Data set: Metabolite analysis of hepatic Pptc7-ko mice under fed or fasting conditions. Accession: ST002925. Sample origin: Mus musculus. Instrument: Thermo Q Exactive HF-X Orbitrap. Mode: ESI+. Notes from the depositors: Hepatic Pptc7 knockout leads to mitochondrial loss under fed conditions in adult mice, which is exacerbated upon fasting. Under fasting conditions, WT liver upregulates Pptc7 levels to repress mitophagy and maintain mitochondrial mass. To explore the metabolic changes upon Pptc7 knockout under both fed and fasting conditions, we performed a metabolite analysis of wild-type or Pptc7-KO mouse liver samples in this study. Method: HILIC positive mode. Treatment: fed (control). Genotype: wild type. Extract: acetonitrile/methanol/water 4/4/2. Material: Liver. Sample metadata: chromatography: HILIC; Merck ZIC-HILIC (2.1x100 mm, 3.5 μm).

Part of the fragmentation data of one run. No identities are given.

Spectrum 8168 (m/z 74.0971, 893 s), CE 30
56.050;235 / 57.034;114 / 70.066;12 / 74.097;1000

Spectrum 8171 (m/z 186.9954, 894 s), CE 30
104.993;1000

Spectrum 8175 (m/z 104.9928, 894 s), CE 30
55.001;470 / 60.081;614 / 61.085;1000 / 64.892;384 / 67.072;423 / 78.080;423 / 81.069;415 / 83.118;441

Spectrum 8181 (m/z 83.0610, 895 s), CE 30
55.030;7 / 55.055;6 / 56.050;58 / 83.061;1000

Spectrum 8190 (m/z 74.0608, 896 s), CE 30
56.050;1000 / 57.034;513 / 70.066;48 / 74.061;838

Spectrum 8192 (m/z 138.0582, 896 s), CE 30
78.985;88 / 96.012;98 / 96.996;304 / 120.012;102 / 120.048;1000 / 121.101;37 / 138.054;66

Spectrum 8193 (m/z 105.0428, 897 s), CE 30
60.082;759 / 61.085;1000 / 103.055;771

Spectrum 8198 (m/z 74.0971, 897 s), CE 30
56.050;241 / 57.034;114 / 70.066;12 / 74.097;1000

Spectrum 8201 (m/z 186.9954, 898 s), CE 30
104.993;1000

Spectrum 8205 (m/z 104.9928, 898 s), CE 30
53.993;549 / 61.085;1000 / 63.906;437 / 67.066;608

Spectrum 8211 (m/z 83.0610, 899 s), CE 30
55.030;9 / 56.050;48 / 83.061;1000

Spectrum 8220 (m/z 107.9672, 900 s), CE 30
81.045;1000

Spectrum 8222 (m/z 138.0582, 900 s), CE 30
78.985;82 / 96.012;73 / 96.996;300 / 120.011;95 / 120.048;1000 / 121.101;37 / 138.055;68

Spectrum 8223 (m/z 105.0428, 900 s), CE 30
60.082;1000

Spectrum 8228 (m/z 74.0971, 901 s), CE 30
56.050;250 / 57.034;120 / 70.066;13 / 74.097;1000

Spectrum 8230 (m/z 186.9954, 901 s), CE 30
104.993;1000

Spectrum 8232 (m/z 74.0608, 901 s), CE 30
56.050;1000 / 57.034;504 / 57.046;76 / 70.066;50 / 74.061;896

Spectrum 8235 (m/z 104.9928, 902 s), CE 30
53.072;432 / 60.081;837 / 61.085;1000 / 95.030;427

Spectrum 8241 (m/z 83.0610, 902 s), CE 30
55.030;6 / 55.055;8 / 56.050;57 / 83.061;1000

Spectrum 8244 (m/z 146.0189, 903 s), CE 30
53.921;304 / 57.034;703 / 86.061;526 / 87.045;1000

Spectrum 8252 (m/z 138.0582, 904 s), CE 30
78.985;75 / 96.012;93 / 96.996;349 / 120.011;87 / 120.048;1000 / 138.055;41

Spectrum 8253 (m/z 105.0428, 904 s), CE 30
60.082;1000 / 65.700;515 / 71.437;457 / 74.769;441

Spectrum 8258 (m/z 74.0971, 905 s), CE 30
56.050;239 / 57.034;114 / 70.066;11 / 74.097;1000

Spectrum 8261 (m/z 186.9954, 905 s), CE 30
104.993;1000

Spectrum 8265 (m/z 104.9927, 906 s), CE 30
60.081;1000 / 61.085;942 / 63.027;902

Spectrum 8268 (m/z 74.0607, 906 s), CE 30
56.050;1000 / 57.034;538 / 70.066;44 / 74.061;961

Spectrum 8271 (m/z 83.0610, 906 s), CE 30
55.030;8 / 56.050;49 / 83.061;1000

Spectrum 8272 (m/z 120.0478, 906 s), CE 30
78.001;17 / 78.985;11 / 96.012;312 / 96.996;44 / 100.022;19 / 102.038;44 / 102.092;13 / 120.048;1000

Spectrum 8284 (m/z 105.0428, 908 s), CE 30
61.085;984 / 68.791;787 / 95.703;1000

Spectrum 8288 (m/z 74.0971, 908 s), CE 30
56.050;259 / 57.034;121 / 70.066;13 / 74.097;1000

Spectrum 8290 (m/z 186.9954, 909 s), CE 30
104.993;1000

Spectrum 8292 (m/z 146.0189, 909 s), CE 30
57.018;594 / 72.882;455 / 86.061;828 / 87.045;1000 / 89.001;487 / 122.018;516

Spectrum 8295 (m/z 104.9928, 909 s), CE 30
51.901;583 / 60.049;575 / 60.082;972 / 61.085;1000 / 95.113;678

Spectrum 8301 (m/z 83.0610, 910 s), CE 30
54.035;5 / 55.030;6 / 55.055;6 / 56.050;54 / 83.061;1000

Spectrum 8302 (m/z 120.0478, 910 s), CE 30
78.001;15 / 78.985;14 / 96.012;317 / 96.996;48 / 100.022;22 / 102.037;36 / 102.092;13 / 110.061;10 / 120.048;1000

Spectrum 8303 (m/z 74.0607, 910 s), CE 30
56.050;1000 / 57.034;475 / 70.066;39 / 74.061;896

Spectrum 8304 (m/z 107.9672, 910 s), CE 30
80.050;32 / 81.045;1000 / 93.058;36

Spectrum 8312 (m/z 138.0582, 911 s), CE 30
78.985;77 / 96.012;84 / 96.996;314 / 120.011;73 / 120.048;1000 / 121.102;39 / 138.054;53

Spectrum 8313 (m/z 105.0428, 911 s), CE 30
59.069;659 / 60.082;854 / 61.085;1000 / 79.055;686

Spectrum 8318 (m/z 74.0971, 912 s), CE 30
56.050;242 / 57.034;121 / 70.066;10 / 74.097;1000

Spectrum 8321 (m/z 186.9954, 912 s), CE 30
104.993;1000

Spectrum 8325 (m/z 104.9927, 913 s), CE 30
60.081;885 / 61.085;1000

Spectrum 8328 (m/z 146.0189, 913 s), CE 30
57.034;702 / 57.892;336 / 61.950;415 / 81.034;368 / 82.900;374 / 86.061;488 / 87.045;1000 / 121.966;462 / 129.054;416 / 142.071;419

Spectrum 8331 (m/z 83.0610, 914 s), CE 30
55.055;7 / 56.050;48 / 83.061;1000

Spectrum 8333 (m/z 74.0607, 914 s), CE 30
56.050;1000 / 57.034;488 / 70.066;39 / 74.061;871

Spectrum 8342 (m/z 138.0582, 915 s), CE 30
78.985;80 / 96.012;79 / 96.996;322 / 120.012;82 / 120.048;1000 / 138.054;61

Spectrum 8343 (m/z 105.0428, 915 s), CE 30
61.085;1000 / 92.986;535 / 103.055;646

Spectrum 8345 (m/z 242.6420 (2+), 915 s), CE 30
84.081;398 / 88.040;1000 / 134.045;584 / 153.613;684 / 185.129;802 / 240.171;671 / 242.642;534 / 306.218;590 / 351.239;464 / 369.250;517

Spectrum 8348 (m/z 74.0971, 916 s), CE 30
56.050;212 / 57.034;117 / 70.066;8 / 74.097;1000

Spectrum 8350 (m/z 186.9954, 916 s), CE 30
104.993;1000

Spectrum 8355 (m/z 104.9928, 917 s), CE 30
61.085;907 / 68.890;745 / 68.906;709 / 79.055;1000 / 84.003;635 / 87.898;743

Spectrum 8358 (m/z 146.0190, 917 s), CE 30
57.034;879 / 82.066;528 / 86.061;797 / 87.045;1000 / 110.060;561 / 111.044;606 / 115.850;480

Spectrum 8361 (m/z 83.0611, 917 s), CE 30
55.030;6 / 55.055;6 / 56.050;52 / 83.061;1000

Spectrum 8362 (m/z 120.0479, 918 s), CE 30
78.001;21 / 78.985;12 / 92.050;9 / 96.012;304 / 96.996;48 / 100.022;21 / 102.037;47 / 102.092;13 / 110.060;10 / 120.048;1000

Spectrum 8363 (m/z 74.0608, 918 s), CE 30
56.050;1000 / 57.034;508 / 70.066;47 / 74.061;860

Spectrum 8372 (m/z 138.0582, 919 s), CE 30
78.985;67 / 96.012;92 / 96.996;300 / 120.011;83 / 120.048;1000 / 121.101;30 / 138.054;65

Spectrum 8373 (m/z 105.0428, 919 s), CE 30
60.081;687 / 61.085;1000

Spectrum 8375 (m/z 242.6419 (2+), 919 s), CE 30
84.081;318 / 88.040;1000 / 134.045;559 / 153.613;647 / 185.129;756 / 240.171;606 / 242.642;458 / 306.218;588 / 351.239;519 / 369.250;570

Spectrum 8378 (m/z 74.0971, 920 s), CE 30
56.050;247 / 57.034;128 / 57.046;16 / 70.066;14 / 74.097;1000

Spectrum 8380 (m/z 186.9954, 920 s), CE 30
104.993;1000

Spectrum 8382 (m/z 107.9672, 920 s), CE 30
80.050;63 / 81.045;1000

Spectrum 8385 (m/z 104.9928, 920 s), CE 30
60.082;1000 / 74.931;665

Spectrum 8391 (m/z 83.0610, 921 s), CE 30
55.030;5 / 55.055;7 / 56.050;47 / 83.061;1000

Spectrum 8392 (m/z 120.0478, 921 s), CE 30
78.001;23 / 78.985;16 / 92.050;10 / 96.012;306 / 96.996;44 / 100.022;25 / 102.037;42 / 102.092;14 / 120.048;1000

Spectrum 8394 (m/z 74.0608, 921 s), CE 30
56.050;1000 / 57.034;494 / 57.046;79 / 70.066;47 / 74.061;824

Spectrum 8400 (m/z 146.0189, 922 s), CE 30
57.034;838 / 87.045;1000 / 104.071;592 / 112.902;425 / 114.115;444

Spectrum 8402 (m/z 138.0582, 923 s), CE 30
78.985;96 / 96.012;97 / 96.996;356 / 120.011;86 / 120.048;1000 / 121.101;36

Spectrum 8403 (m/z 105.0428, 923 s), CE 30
60.082;997 / 61.088;899 / 85.888;1000 / 101.949;969

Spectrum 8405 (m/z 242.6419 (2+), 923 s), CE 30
84.081;378 / 88.040;1000 / 134.045;555 / 153.613;706 / 185.129;731 / 240.171;626 / 242.642;561 / 306.218;597 / 351.239;474 / 369.250;552

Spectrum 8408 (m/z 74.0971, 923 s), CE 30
56.050;225 / 57.034;112 / 57.045;15 / 70.066;11 / 74.097;1000

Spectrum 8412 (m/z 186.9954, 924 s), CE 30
104.993;1000

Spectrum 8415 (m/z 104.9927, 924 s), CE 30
56.979;677 / 61.085;1000 / 91.047;724

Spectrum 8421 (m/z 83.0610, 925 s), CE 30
56.050;46 / 83.061;1000

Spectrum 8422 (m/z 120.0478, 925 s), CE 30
78.001;22 / 78.985;11 / 96.012;292 / 96.996;46 / 100.022;17 / 102.037;44 / 102.092;12 / 110.061;10 / 120.048;1000

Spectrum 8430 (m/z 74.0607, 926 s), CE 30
56.050;1000 / 57.034;507 / 70.066;40 / 74.061;854

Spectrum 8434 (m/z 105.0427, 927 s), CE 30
61.085;1000 / 75.048;475 / 105.045;701

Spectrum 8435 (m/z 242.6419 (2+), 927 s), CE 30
84.081;402 / 88.040;1000 / 134.045;631 / 153.613;741 / 185.129;862 / 240.171;722 / 242.642;607 / 306.218;642 / 351.239;580 / 369.250;625

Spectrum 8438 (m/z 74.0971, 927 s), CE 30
56.050;237 / 57.034;127 / 70.066;13 / 74.097;1000

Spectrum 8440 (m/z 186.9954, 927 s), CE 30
104.993;1000

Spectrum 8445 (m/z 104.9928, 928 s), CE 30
51.012;695 / 61.085;1000 / 74.913;860 / 74.937;813

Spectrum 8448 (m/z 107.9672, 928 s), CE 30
59.084;73 / 68.068;83 / 80.050;92 / 81.045;1000

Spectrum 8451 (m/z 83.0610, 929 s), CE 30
55.030;5 / 55.055;7 / 56.050;47 / 83.061;1000

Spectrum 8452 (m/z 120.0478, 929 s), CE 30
78.001;19 / 78.985;12 / 92.050;9 / 96.012;303 / 96.996;48 / 100.022;23 / 102.037;34 / 102.092;15 / 120.048;1000

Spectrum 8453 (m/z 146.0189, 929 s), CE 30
57.034;1000 / 86.061;919 / 87.045;757

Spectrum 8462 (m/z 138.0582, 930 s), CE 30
78.985;88 / 96.012;87 / 96.996;342 / 120.012;70 / 120.048;1000 / 121.101;33 / 138.055;53

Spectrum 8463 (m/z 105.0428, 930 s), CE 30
60.082;1000 / 60.703;593 / 63.106;593 / 84.383;547 / 97.618;676

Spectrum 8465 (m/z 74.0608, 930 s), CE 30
56.050;1000 / 57.034;483 / 57.045;71 / 70.066;44 / 74.061;937

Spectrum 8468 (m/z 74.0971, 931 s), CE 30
56.050;219 / 57.034;120 / 57.046;22 / 70.066;10 / 74.097;1000

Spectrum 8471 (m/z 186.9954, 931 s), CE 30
104.993;1000

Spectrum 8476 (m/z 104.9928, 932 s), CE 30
60.081;883 / 61.085;1000 / 72.944;541

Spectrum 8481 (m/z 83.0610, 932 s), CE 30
55.030;5 / 55.055;5 / 56.050;49 / 83.061;1000

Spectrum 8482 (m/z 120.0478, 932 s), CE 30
78.001;23 / 78.985;11 / 96.012;289 / 96.996;45 / 100.022;20 / 102.037;40 / 102.092;13 / 120.048;1000

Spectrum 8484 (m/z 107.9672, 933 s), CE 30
80.050;137 / 81.045;1000

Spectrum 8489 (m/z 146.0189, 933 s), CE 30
57.034;672 / 63.976;461 / 86.061;1000 / 87.045;953

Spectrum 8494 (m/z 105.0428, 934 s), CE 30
60.082;1000 / 61.085;748 / 70.890;460 / 99.984;486 / 103.113;539

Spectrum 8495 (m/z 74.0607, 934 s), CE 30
56.050;1000 / 57.034;483 / 57.046;82 / 70.066;40 / 74.061;860

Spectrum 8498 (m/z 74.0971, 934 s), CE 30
56.050;220 / 57.034;111 / 57.045;18 / 70.066;10 / 74.097;1000

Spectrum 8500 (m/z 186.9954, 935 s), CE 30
104.993;1000

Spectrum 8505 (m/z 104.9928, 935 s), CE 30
60.082;620 / 61.085;1000 / 79.055;484 / 91.937;521

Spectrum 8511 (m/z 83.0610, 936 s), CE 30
55.030;6 / 55.055;7 / 56.050;54 / 83.061;1000

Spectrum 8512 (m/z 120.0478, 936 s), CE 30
78.001;19 / 78.985;13 / 92.050;10 / 96.012;303 / 96.996;47 / 100.022;17 / 102.038;48 / 102.092;11 / 120.048;1000

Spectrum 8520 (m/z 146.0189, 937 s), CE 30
63.089;460 / 85.895;500 / 86.061;650 / 87.045;1000 / 121.981;522 / 128.049;514 / 128.071;857 / 129.065;492

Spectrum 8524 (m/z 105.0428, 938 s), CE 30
54.910;658 / 60.082;1000 / 77.871;669 / 95.050;759

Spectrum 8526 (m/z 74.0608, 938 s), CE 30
56.050;1000 / 57.034;488 / 70.066;40 / 74.061;877

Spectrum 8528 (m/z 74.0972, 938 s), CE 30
56.050;232 / 57.034;122 / 57.045;16 / 70.066;11 / 74.097;1000

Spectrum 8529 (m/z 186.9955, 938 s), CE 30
104.993;1000

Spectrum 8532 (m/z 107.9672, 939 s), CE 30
50.945;80 / 70.005;99 / 80.050;125 / 81.045;1000

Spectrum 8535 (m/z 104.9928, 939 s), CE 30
60.081;734 / 61.085;1000

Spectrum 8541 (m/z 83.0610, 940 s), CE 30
55.030;6 / 56.050;50 / 83.061;1000

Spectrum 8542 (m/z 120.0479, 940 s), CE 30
78.001;24 / 78.985;9 / 96.012;297 / 96.996;40 / 100.022;21 / 102.037;40 / 102.092;14 / 120.048;1000

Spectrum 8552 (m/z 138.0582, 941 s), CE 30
78.985;86 / 96.012;70 / 96.996;333 / 120.011;74 / 120.048;1000 / 138.054;46

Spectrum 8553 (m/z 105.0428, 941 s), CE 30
62.299;903 / 63.668;975 / 72.717;883 / 80.509;1000 / 83.646;911 / 83.785;822 / 91.352;938 / 97.509;968 / 100.037;838 / 100.530;942

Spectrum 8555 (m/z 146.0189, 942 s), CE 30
57.034;1000 / 77.991;430 / 85.887;393 / 86.061;457 / 87.045;889 / 132.865;423

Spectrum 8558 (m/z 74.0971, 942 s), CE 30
56.050;225 / 57.034;104 / 57.045;17 / 70.066;12 / 74.097;1000

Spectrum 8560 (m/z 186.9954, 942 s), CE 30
104.993;1000

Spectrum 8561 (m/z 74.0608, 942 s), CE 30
56.050;1000 / 57.034;550 / 57.045;73 / 70.066;49 / 74.061;930

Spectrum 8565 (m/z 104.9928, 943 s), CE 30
61.085;1000 / 85.889;638

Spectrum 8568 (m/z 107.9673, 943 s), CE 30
81.045;1000
